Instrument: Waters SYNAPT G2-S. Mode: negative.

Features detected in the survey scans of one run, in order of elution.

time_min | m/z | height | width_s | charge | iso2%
1.57 | 143.035 | 1.2e3 | 28 | - | -
1.57 | 174.956 | 1.1e3 | 40 | - | -
1.57 | 311.038 | 7.3e2 | 20 | - | -
1.57 | 145.931 | 7.2e2 | 36 | - | -
1.57 | 186.077 | 5.6e2 | 20 | - | -
1.57 | 130.966 | 5.0e2 | 32 | - | -
1.57 | 297.084 | 4.1e2 | 33 | - | -
1.57 | 239.902 | 3.6e2 | 23 | - | -
1.65 | 164.071 | 1.1e3 | 23 | - | -
1.65 | 381.038 | 8.8e2 | 28 | - | -
1.65 | 122.024 | 6.8e2 | 12 | - | -
1.65 | 356.091 | 4.9e2 | 32 | - | -
1.65 | 339.033 | 4.4e2 | 20 | - | -
1.71 | 141.019 | 1.5e3 | 17 | - | -
1.71 | 246.043 | 1.4e3 | 21 | - | -
1.71 | 265.093 | 9.8e2 | 28 | - | -
1.79 | 359.055 | 1.9e3 | 28 | - | -
1.79 | 154.049 | 1.8e3 | 12 | - | -
1.79 | 371.082 | 1.8e3 | 20 | - | -
1.79 | 445.097 | 1.3e3 | 17 | - | -
1.79 | 307.047 | 1.1e3 | 17 | - | -
1.84 | 187.061 | 1.7e3 | 29 | - | -
1.84 | 164.035 | 1.5e3 | 28 | - | -
1.84 | 431.117 | 1.4e3 | 37 | - | -
1.84 | 393.137 | 1.3e3 | 41 | - | -
1.84 | 241.976 | 1.2e3 | 13 | - | -
1.84 | 323.038 | 1.1e3 | 33 | - | -
1.84 | 152.035 | 1.1e3 | 28 | - | -
1.84 | 215.054 | 5.6e2 | 36 | - | -
1.92 | 166.051 | 8.8e2 | 37 | - | -
1.92 | 169.050 | 6.9e2 | 34 | - | -
1.98 | 419.190 | 1.9e3 | 53 | - | -
1.98 | 391.124 | 1.6e3 | 25 | - | -
1.98 | 415.087 | 1.5e3 | 12 | - | -
1.98 | 355.065 | 1.4e3 | 29 | - | -
1.98 | 403.122 | 1.3e3 | 29 | - | -
1.98 | 467.120 | 1.2e3 | 44 | - | -
1.98 | 241.071 | 1.1e3 | 45 | - | -
1.98 | 433.133 | 1.0e3 | 29 | - | -
2.04 | 292.084 | 1.5e3 | 34 | - | -
2.04 | 417.138 | 1.4e3 | 46 | - | -
2.04 | 180.066 | 1.2e3 | 17 | - | -
2.04 | 431.153 | 1.1e3 | 44 | - | -
2.04 | 451.122 | 1.0e3 | 65 | - | -
2.04 | 290.069 | 8.9e2 | 29 | - | -
2.04 | 386.107 | 7.3e2 | 29 | - | -
2.13 | 368.098 | 1.7e3 | 29 | - | -
2.13 | 327.015 | 1.6e3 | 29 | - | -
2.13 | 333.027 | 1.6e3 | 20 | - | -
2.13 | 455.117 | 1.5e3 | 58 | - | -
2.18 | 381.080 | 1.6e3 | 25 | - | -
2.18 | 199.060 | 9.3e2 | 37 | - | -
2.18 | 421.168 | 9.3e2 | 20 | - | -
2.27 | 287.149 | 1.5e3 | 29 | - | -
2.27 | 397.075 | 1.1e3 | 41 | - | -
2.27 | 359.043 | 8.0e2 | 57 | - | -
2.27 | 421.113 | 7.7e2 | 57 | - | -
2.32 | 337.091 | 1.9e3 | 29 | - | -
2.32 | 231.033 | 1.9e3 | 20 | - | -
2.32 | 391.158 | 1.9e3 | 20 | - | -
2.32 | 423.090 | 1.7e3 | 49 | - | -
2.32 | 355.048 | 1.3e3 | 17 | - | -
2.32 | 257.102 | 1.3e3 | 37 | - | -
2.32 | 251.055 | 1.2e3 | 32 | - | -
2.32 | 221.045 | 1.2e3 | 37 | - | -
2.32 | 331.012 | 1.1e3 | 34 | - | -
2.32 | 185.082 | 9.4e2 | 25 | - | -
2.32 | 381.139 | 7.0e2 | 25 | - | -
2.41 | 309.104 | 1.7e3 | 16 | - | -
2.41 | 299.022 | 1.5e3 | 29 | - | -
2.41 | 341.034 | 1.3e3 | 32 | - | -
2.41 | 441.138 | 1.0e3 | 82 | - | -
2.41 | 479.118 | 9.5e2 | 44 | - | -
2.41 | 111.009 | 9.3e2 | 25 | - | -
2.41 | 150.031 | 8.8e2 | 20 | - | -
2.47 | 209.081 | 1.6e3 | 53 | - | -
2.47 | 169.014 | 1.6e3 | 36 | - | -
2.47 | 219.065 | 1.4e3 | 57 | - | -
2.47 | 147.045 | 1.2e3 | 32 | - | -
2.47 | 303.053 | 1.2e3 | 37 | - | -
2.47 | 377.180 | 6.6e2 | 49 | - | -
2.53 | 411.092 | 2.0e3 | 20 | - | -
2.53 | 305.104 | 1.9e3 | 24 | - | -
2.53 | 423.128 | 7.3e2 | 94 | - | -
2.61 | 327.107 | 1.7e3 | 20 | - | -
2.61 | 245.139 | 1.3e3 | 41 | - | -
2.61 | 343.047 | 1.2e3 | 34 | - | -
2.61 | 393.175 | 8.0e2 | 44 | - | -
2.61 | 103.003 | 7.7e2 | 37 | - | -
2.66 | 261.077 | 1.3e3 | 25 | - | -
2.66 | 223.096 | 1.2e3 | 17 | - | -
2.66 | 453.138 | 1.0e3 | 37 | - | -
2.66 | 193.086 | 6.8e2 | 40 | - | -
2.66 | 483.149 | 6.3e2 | 52 | - | -
2.74 | 469.168 | 1.5e3 | 44 | - | -
2.74 | 235.060 | 1.4e3 | 45 | - | -
2.74 | 393.118 | 6.2e2 | 65 | - | -
2.80 | 279.086 | 1.4e3 | 29 | - | -
2.88 | 351.070 | 1.3e3 | 15 | - | -
2.88 | 528.252 | 8.2e2 | 42 | - | -
2.94 | 345.118 | 1.9e3 | 24 | - | -
2.94 | 333.136 | 1.4e3 | 28 | - | -
2.94 | 254.995 | 1.1e3 | 20 | - | -
3.00 | 549.159 | 1.3e3 | 40 | - | -
3.00 | 419.094 | 1.2e3 | 32 | - | -
3.00 | 159.102 | 8.5e2 | 37 | - | -
3.00 | 213.112 | 7.4e2 | 24 | - | -
3.00 | 457.168 | 6.6e2 | 33 | - | -
3.00 | 477.103 | 5.3e2 | 53 | - | -
3.08 | 221.080 | 1.9e3 | 45 | - | -
3.08 | 373.148 | 1.8e3 | 42 | - | -
3.08 | 287.149 | 1.7e3 | 32 | - | -
3.08 | 430.214 | 1.3e3 | 73 | - | -
3.08 | 519.149 | 1.0e3 | 33 | - | -
3.08 | 427.160 | 8.7e2 | 57 | - | -
3.08 | 229.107 | 8.0e2 | 37 | - | -
3.14 | 437.109 | 1.9e3 | 25 | - | -
3.14 | 331.139 | 1.6e3 | 12 | - | -
3.14 | 171.102 | 1.5e3 | 45 | - | -
3.14 | 179.035 | 1.1e3 | 28 | - | -
3.14 | 330.136 | 1.1e3 | 37 | - | -
3.14 | 335.170 | 6.2e2 | 25 | - | -
3.14 | 379.198 | 5.5e2 | 33 | - | -
3.14 | 247.061 | 3.6e2 | 21 | - | -
3.14 | 297.132 | 3.3e2 | 33 | - | -
3.22 | 299.023 | 1.7e3 | 21 | - | -
3.22 | 381.117 | 1.4e3 | 20 | - | -
3.22 | 595.162 | 1.1e3 | 37 | - | -
3.22 | 231.064 | 5.9e2 | 28 | - | -
3.22 | 289.165 | 5.0e2 | 20 | - | -
3.22 | 163.076 | 3.7e2 | 33 | - | -
3.28 | 559.201 | 1.9e3 | 33 | - | -
3.28 | 280.096 | 1.9e3 | 12 | - | -
3.28 | 185.118 | 1.8e3 | 24 | - | -
3.28 | 393.211 | 1.2e3 | 41 | - | -
3.28 | 271.028 | 1.1e3 | 17 | - | -
3.28 | 233.081 | 9.0e2 | 28 | - | -
3.28 | 256.119 | 7.5e2 | 32 | - | -
3.28 | 497.122 | 7.1e2 | 20 | - | -
3.28 | 315.181 | 5.6e2 | 28 | - | -
3.28 | 179.055 | 5.1e2 | 20 | - | -
3.36 | 285.133 | 1.9e3 | 20 | - | -
3.36 | 269.102 | 1.3e3 | 15 | - | -
3.36 | 497.199 | 7.8e2 | 28 | - | -
3.36 | 291.087 | 7.3e2 | 62 | - | -
3.42 | 221.045 | 1.5e3 | 20 | - | -
3.42 | 477.176 | 1.4e3 | 20 | - | -
3.42 | 451.123 | 1.3e3 | 25 | - | -
3.42 | 283.119 | 1.1e3 | 33 | - | -
3.42 | 407.190 | 9.9e2 | 40 | - | -
3.42 | 313.166 | 7.1e2 | 28 | - | -
3.42 | 223.061 | 4.4e2 | 37 | - | -
3.42 | 275.093 | 3.4e2 | 33 | - | -
3.47 | 349.092 | 1.8e3 | 33 | - | -
3.47 | 385.168 | 1.5e3 | 20 | - | -
3.47 | 313.038 | 1.5e3 | 53 | - | -
3.47 | 186.930 | 4.6e2 | 24 | - | -
3.47 | 445.107 | 4.1e2 | 41 | - | -
3.47 | 347.112 | 3.7e2 | 33 | - | -
3.47 | 277.107 | 3.3e2 | 44 | - | -
3.47 | 295.118 | 3.1e2 | 20 | - | -
3.55 | 185.082 | 1.6e3 | 17 | - | -
3.55 | 329.103 | 1.4e3 | 20 | - | -
3.55 | 151.077 | 4.5e2 | 25 | - | -
3.55 | 280.119 | 4.2e2 | 20 | - | -
3.61 | 112.986 | 1.5e3 | 65 | - | -
3.61 | 331.120 | 1.5e3 | 25 | - | -
3.61 | 248.960 | 8.2e2 | 57 | - | -
3.61 | 409.058 | 7.2e2 | 48 | - | -
3.61 | 339.016 | 6.9e2 | 25 | - | -
3.61 | 417.174 | 6.6e2 | 28 | - | -
3.61 | 245.081 | 6.0e2 | 45 | - | -
3.61 | 242.943 | 4.8e2 | 28 | - | -
3.61 | 243.880 | 4.6e2 | 53 | - | -
3.61 | 207.932 | 4.3e2 | 53 | - | -
3.61 | 231.065 | 3.7e2 | 57 | - | -
3.69 | 383.097 | 1.5e3 | 17 | - | -
3.69 | 309.043 | 1.3e3 | 20 | - | -
3.69 | 275.052 | 8.4e2 | 17 | - | -
3.75 | 381.119 | 1.9e3 | 17 | - | -
3.75 | 435.127 | 1.8e3 | 21 | - | -
3.75 | 333.155 | 1.5e3 | 37 | 1 | -
3.75 | 271.155 | 1.1e3 | 28 | - | -
3.75 | 289.106 | 5.9e2 | 21 | - | -
3.75 | 205.086 | 4.0e2 | 25 | - | -
3.75 | 243.035 | 3.4e2 | 20 | - | -
3.83 | 235.096 | 1.6e3 | 15 | - | -
3.83 | 485.164 | 1.6e3 | 25 | - | -
3.83 | 537.065 | 1.3e3 | 24 | - | -
3.83 | 839.265 | 1.2e3 | 17 | - | -
3.83 | 495.115 | 1.1e3 | 20 | - | -
3.83 | 417.062 | 9.8e2 | 12 | - | -
3.83 | 453.069 | 7.1e2 | 32 | - | -
3.83 | 393.079 | 6.1e2 | 20 | - | -
3.83 | 401.162 | 5.9e2 | 25 | - | -
3.83 | 403.122 | 5.9e2 | 28 | - | -
3.83 | 549.118 | 5.9e2 | 32 | - | -
3.83 | 518.096 | 5.1e2 | 37 | - | -
3.83 | 519.053 | 4.8e2 | 20 | - | -
3.83 | 441.176 | 4.6e2 | 25 | - | -
3.89 | 263.090 | 1.8e3 | 17 | - | -
3.89 | 197.117 | 1.5e3 | 25 | - | -
3.89 | 559.200 | 1.5e3 | 28 | - | -
3.89 | 119.050 | 1.5e3 | 20 | - | -
3.89 | 457.104 | 1.2e3 | 24 | - | -
3.89 | 549.094 | 1.1e3 | 40 | - | -
3.89 | 602.113 | 8.7e2 | 28 | - | -
3.89 | 482.113 | 7.6e2 | 24 | - | -
3.89 | 549.155 | 4.6e2 | 24 | - | -
3.95 | 245.139 | 1.5e3 | 25 | - | -
3.95 | 479.114 | 1.1e3 | 25 | - | -
3.95 | 541.262 | 1.1e3 | 17 | - | -
3.95 | 339.081 | 2.9e2 | 28 | - | -
4.03 | 397.113 | 1.8e3 | 20 | - | -
4.03 | 205.050 | 1.5e3 | 17 | - | -
4.03 | 487.117 | 8.6e2 | 37 | - | -
4.03 | 309.131 | 3.6e2 | 33 | - | -
4.03 | 327.053 | 3.3e2 | 60 | - | -
4.08 | 779.270 | 2.0e3 | 24 | - | -
4.08 | 343.085 | 1.4e3 | 33 | - | -
4.08 | 669.096 | 1.2e3 | 40 | - | -
4.08 | 595.093 | 7.8e2 | 28 | - | -
4.08 | 586.036 | 7.4e2 | 28 | - | -
4.08 | 564.052 | 6.9e2 | 28 | - | -
4.08 | 617.084 | 6.8e2 | 37 | - | -
4.08 | 538.066 | 6.3e2 | 28 | - | -
4.08 | 518.108 | 6.1e2 | 24 | - | -
4.08 | 311.021 | 4.2e2 | 35 | - | -
4.16 | 527.107 | 1.8e3 | 40 | 1 | -
4.16 | 242.996 | 1.7e3 | 17 | - | -
4.16 | 546.047 | 1.7e3 | 20 | - | -
4.16 | 451.068 | 1.0e3 | 24 | - | -
4.16 | 301.071 | 9.6e2 | 33 | - | -
4.16 | 595.161 | 6.7e2 | 24 | - | -
4.16 | 101.024 | 5.1e2 | 37 | - | -
4.22 | 532.147 | 2.0e3 | 17 | - | -
4.22 | 311.112 | 1.4e3 | 28 | - | -
4.22 | 539.246 | 9.0e2 | 37 | - | -
4.22 | 395.097 | 8.2e2 | 25 | - | -
4.22 | 236.099 | 5.9e2 | 28 | - | -
4.22 | 554.128 | 4.9e2 | 17 | - | -
4.22 | 111.008 | 4.8e2 | 57 | - | -
4.30 | 533.033 | 1.7e3 | 15 | 1 | -
4.30 | 399.127 | 1.3e3 | 60 | - | -
4.30 | 179.070 | 1.1e3 | 45 | - | -
4.30 | 532.026 | 9.8e2 | 33 | - | -
4.30 | 415.099 | 9.3e2 | 15 | - | -
4.30 | 412.053 | 8.6e2 | 24 | - | -
4.30 | 217.086 | 8.3e2 | 28 | - | -
4.30 | 553.060 | 8.0e2 | 25 | - | -
4.30 | 411.854 | 5.0e2 | 28 | - | -
4.30 | 500.016 | 4.3e2 | 28 | - | -
4.36 | 373.149 | 2.0e3 | 25 | 1 | -
4.36 | 283.027 | 1.4e3 | 25 | - | -
4.36 | 395.133 | 1.3e3 | 45 | - | -
4.36 | 411.201 | 1.2e3 | 20 | - | -
4.36 | 517.068 | 9.3e2 | 33 | - | -
4.36 | 281.101 | 6.9e2 | 37 | - | -
4.36 | 491.066 | 5.6e2 | 28 | - | -
4.36 | 313.164 | 5.5e2 | 57 | - | -
4.42 | 153.092 | 1.9e3 | 15 | - | -
4.42 | 219.064 | 1.8e3 | 15 | - | -
4.42 | 265.105 | 1.7e3 | 24 | - | -
4.42 | 359.133 | 1.6e3 | 15 | - | -
4.42 | 183.102 | 1.3e3 | 20 | - | -
4.42 | 339.017 | 1.3e3 | 17 | - | -
4.42 | 325.038 | 8.4e2 | 28 | - | -
4.42 | 191.071 | 8.4e2 | 20 | - | -
4.42 | 443.153 | 6.1e2 | 65 | - | -
4.50 | 375.164 | 1.5e3 | 42 | - | -
4.50 | 315.180 | 2.8e2 | 73 | - | -
4.56 | 213.089 | 1.1e3 | 37 | - | -
4.56 | 231.099 | 2.6e2 | 28 | - | -
4.64 | 531.077 | 1.4e3 | 12 | - | -
4.64 | 385.167 | 1.3e3 | 17 | - | -
4.64 | 449.107 | 1.3e3 | 17 | - | -
4.64 | 285.170 | 8.6e2 | 37 | - | -
4.64 | 259.094 | 8.1e2 | 25 | - | -
4.64 | 285.079 | 6.8e2 | 25 | - | -
4.70 | 185.118 | 1.8e3 | 25 | - | -
4.70 | 637.071 | 1.1e3 | 40 | - | -
4.70 | 563.068 | 1.1e3 | 24 | - | -
4.70 | 600.013 | 5.4e2 | 25 | - | -
4.78 | 201.113 | 1.1e3 | 33 | - | -
4.78 | 205.050 | 8.0e2 | 20 | - | -
4.83 | 485.073 | 1.6e3 | 25 | - | -
4.83 | 475.113 | 1.6e3 | 37 | - | -
4.89 | 395.134 | 1.9e3 | 15 | - | -
4.89 | 393.239 | 1.6e3 | 15 | - | -
4.89 | 293.104 | 5.5e2 | 20 | - | -
4.89 | 205.087 | 2.4e2 | 32 | - | -
4.97 | 242.943 | 9.7e2 | 53 | - | -
4.97 | 183.103 | 8.6e2 | 13 | - | -
4.97 | 137.097 | 6.2e2 | 45 | - | -
4.97 | 378.918 | 4.9e2 | 51 | - | -
5.03 | 453.171 | 1.3e3 | 25 | - | -
5.03 | 399.130 | 1.2e3 | 13 | - | -
5.03 | 279.124 | 9.9e2 | 12 | - | -
5.03 | 523.139 | 3.7e2 | 25 | - | -
5.03 | 186.929 | 3.2e2 | 61 | - | -
5.03 | 175.040 | 2.7e2 | 32 | - | -
5.03 | 365.886 | 2.5e2 | 36 | - | -
5.03 | 321.181 | 2.0e2 | 23 | - | -
5.11 | 333.093 | 1.2e3 | 33 | - | -
5.11 | 447.187 | 8.6e2 | 16 | - | -
5.11 | 207.930 | 4.3e2 | 88 | - | -
5.11 | 247.097 | 3.4e2 | 28 | - | -
5.11 | 186.939 | 1.9e2 | 41 | - | -
5.17 | 301.071 | 1.8e3 | 16 | - | -
5.17 | 635.058 | 1.7e3 | 20 | - | -
5.17 | 149.061 | 1.2e3 | 12 | - | -
5.17 | 331.116 | 8.1e2 | 15 | - | -
5.17 | 429.136 | 7.1e2 | 15 | - | -
5.17 | 428.195 | 2.4e2 | 28 | - | -
5.17 | 297.901 | 2.3e2 | 32 | - | -
5.25 | 496.065 | 1.6e3 | 12 | - | -
5.25 | 221.118 | 1.3e3 | 16 | - | -
5.25 | 471.223 | 6.9e2 | 20 | - | -
5.25 | 203.071 | 5.1e2 | 28 | - | -
5.25 | 289.107 | 4.4e2 | 32 | - | -
5.25 | 177.128 | 3.6e2 | 25 | - | -
5.25 | 407.848 | 3.0e2 | 36 | - | -
5.25 | 164.927 | 1.7e2 | 36 | - | -
5.30 | 198.113 | 1.1e3 | 20 | - | -
5.30 | 151.923 | 7.6e2 | 68 | - | -
5.30 | 525.232 | 6.7e2 | 23 | - | -
5.30 | 384.934 | 4.7e2 | 56 | - | -
5.30 | 310.931 | 4.6e2 | 48 | - | -
5.30 | 304.913 | 3.8e2 | 45 | - | -
5.30 | 523.216 | 3.6e2 | 32 | - | -
5.30 | 497.165 | 3.3e2 | 51 | - | -
5.30 | 254.926 | 3.1e2 | 33 | - | -
5.30 | 452.922 | 3.0e2 | 43 | - | -
5.30 | 339.868 | 2.8e2 | 68 | - | -
5.30 | 339.017 | 2.7e2 | 33 | - | -
5.30 | 271.874 | 2.6e2 | 65 | - | -
5.30 | 102.957 | 2.6e2 | 40 | - | -
5.36 | 248.960 | 1.8e3 | 45 | - | -
5.36 | 195.913 | 9.3e2 | 61 | - | -
5.36 | 146.961 | 8.2e2 | 80 | - | -
5.36 | 316.947 | 8.2e2 | 48 | - | -
5.36 | 229.086 | 4.1e2 | 60 | - | -
5.36 | 507.147 | 3.6e2 | 28 | - | -
5.36 | 317.880 | 3.6e2 | 56 | - | -
5.36 | 243.064 | 3.1e2 | 25 | - | -
5.36 | 375.875 | 2.9e2 | 36 | - | -
5.36 | 465.846 | 2.5e2 | 36 | - | -
5.36 | 163.942 | 2.3e2 | 25 | - | -
5.36 | 291.881 | 1.8e2 | 28 | - | -
5.44 | 285.043 | 1.7e3 | 16 | - | -
5.44 | 130.966 | 1.6e3 | 96 | - | -
5.44 | 209.079 | 1.5e3 | 21 | - | -
5.44 | 235.926 | 1.2e3 | 88 | - | -
5.44 | 180.973 | 1.1e3 | 45 | - | -
5.44 | 101.941 | 1.1e3 | 76 | - | -
5.44 | 381.118 | 7.7e2 | 13 | - | -
5.44 | 243.880 | 6.0e2 | 88 | - | -
5.44 | 397.859 | 5.0e2 | 49 | - | -
5.44 | 427.159 | 5.0e2 | 16 | - | -
5.44 | 241.108 | 4.3e2 | 28 | - | -
5.44 | 205.086 | 3.6e2 | 40 | - | -
5.44 | 385.112 | 2.7e2 | 25 | - | -
5.44 | 475.836 | 2.6e2 | 36 | - | -
5.44 | 149.908 | 2.6e2 | 52 | - | -
5.50 | 203.128 | 1.8e3 | 12 | - | -
5.50 | 495.221 | 1.4e3 | 20 | - | -
5.50 | 395.133 | 1.1e3 | 25 | - | -
5.50 | 289.885 | 8.0e2 | 61 | - | -
5.50 | 391.106 | 7.9e2 | 16 | - | -
5.50 | 167.918 | 3.4e2 | 73 | - | -
5.58 | 219.065 | 1.5e3 | 16 | - | -
5.58 | 261.076 | 1.5e3 | 25 | - | -
5.58 | 329.873 | 2.1e2 | 49 | - | -
5.63 | 538.075 | 1.7e3 | 20 | - | -
5.63 | 271.154 | 1.4e3 | 16 | - | -
5.63 | 172.991 | 3.1e2 | 88 | - | -
5.71 | 601.110 | 1.6e3 | 15 | - | -
5.71 | 133.014 | 1.2e3 | 20 | - | -
5.71 | 181.086 | 9.0e2 | 28 | - | -
5.71 | 669.099 | 8.3e2 | 24 | - | -
5.71 | 455.148 | 6.0e2 | 25 | - | -
5.77 | 453.137 | 9.5e2 | 40 | - | -
5.77 | 215.038 | 8.4e2 | 15 | - | -
5.77 | 190.929 | 3.7e2 | 23 | - | -
5.83 | 423.126 | 1.8e3 | 28 | - | -
5.83 | 449.141 | 9.8e2 | 49 | - | -
5.83 | 207.066 | 8.5e2 | 33 | - | -
5.83 | 409.113 | 4.9e2 | 28 | - | -
5.91 | 265.106 | 1.9e3 | 12 | - | -
5.97 | 131.035 | 1.5e3 | 13 | - | -
5.97 | 435.221 | 1.1e3 | 13 | - | -
5.97 | 157.014 | 1.0e3 | 22 | - | -
5.97 | 468.147 | 3.8e2 | 25 | - | -
5.97 | 341.119 | 2.8e2 | 48 | - | -
6.05 | 269.175 | 1.8e3 | 13 | - | -
6.05 | 217.087 | 1.6e3 | 25 | - | -
6.05 | 579.240 | 1.4e3 | 61 | - | -
6.05 | 677.239 | 1.3e3 | 20 | - | -
6.05 | 263.128 | 1.3e3 | 17 | - | -
6.11 | 445.169 | 1.8e3 | 25 | - | -
